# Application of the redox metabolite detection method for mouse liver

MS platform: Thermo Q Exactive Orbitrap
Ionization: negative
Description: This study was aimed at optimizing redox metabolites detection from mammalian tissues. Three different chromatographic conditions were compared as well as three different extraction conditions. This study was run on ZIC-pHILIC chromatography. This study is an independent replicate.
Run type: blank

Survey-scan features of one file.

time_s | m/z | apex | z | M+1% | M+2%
521 | 512.269 | 5.4e4 | - | - | -
521 | 297.883 | 4.9e4 | - | - | -
521 | 204.971 | 4.1e4 | - | - | -
521 | 334.896 | 3.7e4 | - | - | -
521 | 244.985 | 2.6e4 | - | - | -
521 | 270.942 | 2.4e4 | - | - | -
521 | 123.009 | 2.4e4 | - | - | -
521 | 460.253 | 2.3e4 | - | - | -
521 | 190.919 | 2.1e4 | - | - | -
521 | 233.020 | 2.1e4 | - | - | -
521 | 207.139 | 2.0e4 | - | - | -
521 | 905.983 | 1.8e4 | - | - | -
521 | 412.962 | 1.8e4 | - | - | -
521 | 86.025 | 1.6e4 | - | - | -
522 | 163.040 | 3.3e4 | - | - | -
522 | 268.924 | 1.8e4 | - | - | -
522 | 206.163 | 1.7e4 | - | - | -
524 | 169.098 | 2.5e4 | - | - | -
524 | 121.066 | 1.7e4 | - | - | -
525 | 143.035 | 2.7e4 | - | - | -
525 | 206.047 | 2.4e4 | - | - | -
525 | 344.979 | 2.2e4 | - | - | -
525 | 166.051 | 2.0e4 | - | - | -
525 | 165.092 | 1.6e4 | - | - | -
527 | 144.992 | 2.1e4 | - | - | -
527 | 109.029 | 1.8e4 | - | - | -
528 | 161.046 | 2.7e4 | - | - | -
528 | 166.041 | 2.6e4 | - | - | -
528 | 431.031 | 2.3e4 | - | - | -
528 | 181.087 | 2.3e4 | - | - | -
528 | 217.072 | 2.2e4 | - | - | -
528 | 189.077 | 1.9e4 | - | - | -
528 | 165.056 | 1.7e4 | - | - | -
528 | 90.028 | 1.6e4 | - | - | -
530 | 201.077 | 2.2e4 | - | - | -
530 | 150.938 | 2.2e4 | - | - | -
530 | 125.024 | 1.9e4 | - | - | -
531 | 168.911 | 2.4e4 | - | - | -
531 | 97.030 | 2.2e4 | - | - | -
531 | 94.030 | 2.1e4 | - | - | -
